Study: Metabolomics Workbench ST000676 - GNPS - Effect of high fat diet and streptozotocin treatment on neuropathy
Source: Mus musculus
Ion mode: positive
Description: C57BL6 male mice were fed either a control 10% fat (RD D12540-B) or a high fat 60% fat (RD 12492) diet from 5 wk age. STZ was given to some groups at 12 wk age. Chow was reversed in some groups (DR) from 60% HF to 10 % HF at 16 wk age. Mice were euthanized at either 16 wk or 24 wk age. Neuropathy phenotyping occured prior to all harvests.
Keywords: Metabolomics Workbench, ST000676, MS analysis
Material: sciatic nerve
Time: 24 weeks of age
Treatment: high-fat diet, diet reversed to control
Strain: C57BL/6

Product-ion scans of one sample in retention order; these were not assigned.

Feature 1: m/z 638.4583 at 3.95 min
#Ion m/z	I (%)
59.0657	5
88.1129	100
284.3225	5
284.3439	10
301.1399	10
328.3543	3
575.4396	10
585.5138	14
620.5182	11

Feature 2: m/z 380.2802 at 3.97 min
#Ion m/z	I (%)
60.0832	3
102.1290	100
195.1171	3
251.0497	8
282.3195	7
363.3058	8
380.2833	28

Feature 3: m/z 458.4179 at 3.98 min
#Ion m/z	I (%)
71.0669	4
88.1133	31
109.1050	5
121.0667	4
159.0648	9
173.0380	5
271.1562	9
284.3285	20
285.3283	4
286.1729	8
315.1828	22
359.2977	7
370.3140	5
377.2998	18
381.3252	15
381.3491	4
398.3070	23
402.2332	32
405.3533	5
409.3286	7
409.3811	8
417.2812	10
423.3130	6
423.3695	13
441.3234	40
441.3548	6
441.3883	24
458.4166	100

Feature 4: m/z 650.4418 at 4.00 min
#Ion m/z	I (%)
149.0269	2
259.1512	7
284.3336	57
285.3354	15
294.3123	3
366.3402	1
392.2847	6
413.2544	3
509.4357	8
615.4546	4
650.4500	100

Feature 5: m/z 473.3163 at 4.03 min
#Ion m/z	I (%)
59.0622	47
71.0630	34
284.3290	28
285.3345	17
413.2621	100
417.2072	10

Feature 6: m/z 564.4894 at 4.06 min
#Ion m/z	I (%)
284.3320	59
285.3355	100
286.3384	57
564.4916	27

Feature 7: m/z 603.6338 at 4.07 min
#Ion m/z	I (%)
284.3315	100
285.3364	3
415.3365	5
544.3454	2
545.3976	2
603.6362	38

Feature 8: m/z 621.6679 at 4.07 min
#Ion m/z	I (%)
284.3318	100
285.3363	3
338.3427	23
621.6726	17

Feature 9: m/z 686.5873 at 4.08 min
#Ion m/z	I (%)
149.0239	4
279.1595	4
284.3315	100
391.2895	12
686.5873	35

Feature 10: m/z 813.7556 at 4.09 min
#Ion m/z	I (%)
284.3315	100
285.3344	50
628.5370	2
813.7501	65

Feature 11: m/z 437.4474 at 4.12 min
#Ion m/z	I (%)
58.0687	2
88.1127	1
140.1445	4
149.0231	2
150.0255	1
217.0539	2
261.0440	4
280.1595	1
284.3330	1
324.3260	11
350.3480	2
364.3607	2
377.1296	11
377.3111	1
379.3679	1
392.2904	4
396.2902	1
419.3704	1
437.4458	100

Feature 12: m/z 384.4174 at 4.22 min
#Ion m/z	I (%)
84.0832	4
112.1123	7
288.9308	4
296.2929	10
302.1440	18
310.3112	45
327.3369	6
328.3570	55
339.3387	4
366.3798	9
366.4063	6
367.3660	100

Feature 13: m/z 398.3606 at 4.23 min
#Ion m/z	I (%)
59.0592	2
59.0649	2
97.1016	1
156.0358	2
163.1129	1
165.1580	1
173.0438	1
184.1294	5
240.2678	4
252.2728	2
254.2787	2
254.2958	2
270.2783	6
285.3340	2
310.3093	5
312.3262	3
320.3377	2
338.3444	3
339.3459	2
340.3347	2
340.3496	1
366.3739	2
380.3470	2
380.3623	13
380.3971	12
380.4400	4
381.3692	9
398.3614	100

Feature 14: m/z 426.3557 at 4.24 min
#Ion m/z	I (%)
57.0736	1
59.0652	1
88.1173	2
113.0912	1
137.1387	2
140.9063	1
141.1301	1
216.1143	1
284.3314	3
296.2928	6
338.3340	3
339.3475	9
342.3152	2
366.2470	1
385.2882	2
391.3349	2
391.3683	4
391.3948	2
408.3767	4
409.2771	2
409.3155	5
409.3626	3
409.3943	4
409.4198	2
426.3599	100

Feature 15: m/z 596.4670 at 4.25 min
#Ion m/z	I (%)
237.1661	7
265.1618	2
284.3324	100
285.3350	18
295.1749	4
385.3701	3
413.2421	2
579.4752	4
579.5005	6

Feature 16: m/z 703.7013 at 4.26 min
#Ion m/z	I (%)
279.1726	4
284.3333	100
285.3331	28
312.3287	5
312.3618	62
313.1624	2
313.3208	4
313.3711	59
350.3431	23
392.2932	5
420.3861	100
703.6949	70

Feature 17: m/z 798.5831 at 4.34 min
#Ion m/z	I (%)
149.0230	16
167.0333	6
184.0750	5
261.1476	3
279.1562	9
391.2853	100
408.3157	6
780.5433	3

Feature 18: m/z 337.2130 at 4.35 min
#Ion m/z	I (%)
59.0625	100
67.0620	2
236.1429	2
254.1450	5
279.0907	8
337.2125	61

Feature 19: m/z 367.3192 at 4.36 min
#Ion m/z	I (%)
88.0807	1
88.1128	24
89.1156	7
110.0611	1
263.0202	1
280.0945	1
297.3209	1
322.3110	2
325.3395	1
349.3081	1
349.3290	5
349.3674	1
367.3164	100

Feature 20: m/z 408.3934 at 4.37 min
#Ion m/z	I (%)
71.0870	3
113.1321	4
149.0232	100
167.0333	14
261.1510	4
279.1579	11
349.3299	5
391.2832	68
408.3904	8

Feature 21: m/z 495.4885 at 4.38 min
#Ion m/z	I (%)
88.1131	1
270.3232	3
301.1414	6
348.3366	2
349.3228	5
349.3397	1
377.2820	3
413.2676	68
477.2603	2
477.4715	11
477.4899	10
478.4587	9
495.4877	100

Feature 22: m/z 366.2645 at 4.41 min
#Ion m/z	I (%)
88.1133	100
110.0610	3
296.3304	5
338.3376	3
348.3250	11
366.2659	32

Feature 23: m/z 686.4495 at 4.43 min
#Ion m/z	I (%)
149.0228	29
167.0332	7
205.0845	8
251.1799	3
261.1519	5
279.1602	34
284.3288	4
296.1889	3
296.3333	10
391.2848	100
408.3089	5
485.3155	3
686.4537	66

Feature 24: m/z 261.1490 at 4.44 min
#Ion m/z	I (%)
98.9731	100
98.9797	25
99.9805	37
128.9511	21
140.0026	37
141.0006	22
141.0500	15
159.0008	16
159.0301	8
160.0343	63
243.1223	10

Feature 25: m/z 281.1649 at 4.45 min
#Ion m/z	I (%)
65.0399	2
121.0312	4
122.0357	4
123.0341	3
149.0230	54
150.0270	76
151.0281	100
205.0832	4
206.0877	7
207.0923	16
281.1645	33

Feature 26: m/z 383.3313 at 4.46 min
#Ion m/z	I (%)
104.9941	1
110.0587	1
135.1193	1
147.1236	1
183.1725	1
184.1835	1
200.2353	1
243.1817	1
270.3114	1
297.3230	1
301.1409	25
324.3274	1
338.3342	1
348.3271	9
365.2744	1
365.2973	1
365.3338	1
365.3962	2
365.4173	1
366.3344	4
383.3284	100

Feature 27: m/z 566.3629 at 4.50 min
#Ion m/z	I (%)
131.0845	7
147.0770	3
195.1100	1
235.1503	4
237.1621	70
265.1613	25
281.1513	16
381.2293	1
383.2381	23
483.2950	1
489.3149	8
501.3167	33
519.3186	3
519.3422	2
566.3649	100

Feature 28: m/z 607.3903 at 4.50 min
#Ion m/z	I (%)
59.0626	4
270.3157	100
607.3915	60

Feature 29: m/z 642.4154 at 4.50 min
#Ion m/z	I (%)
131.0852	3
133.1026	5
147.0800	2
235.1509	4
237.1665	5
249.1668	6
251.1374	2
251.1817	10
265.1573	8
265.1956	2
267.1722	3
281.1862	4
295.1693	1
298.3477	2
305.2790	1
311.2072	3
355.2333	3
369.2541	2
397.2382	3
397.2627	4
399.2741	12
429.2721	5
459.2744	3
467.3702	1
473.3098	4
503.3117	1
580.2932	2
642.4186	100

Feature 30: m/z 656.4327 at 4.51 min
#Ion m/z	I (%)
131.0848	2
133.1034	2
235.1483	2
237.1652	4
249.1719	4
251.1455	1
251.1767	9
261.1564	3
263.1845	5
265.1596	2
267.1774	3
281.1844	5
295.2130	1
311.2003	4
325.2179	2
351.2038	2
355.2192	2
383.2452	8
467.3373	1
467.3716	5
467.3912	1
485.3196	10
515.3323	10
517.3425	7
517.3641	4
547.3553	6
639.4121	2
656.4274	100
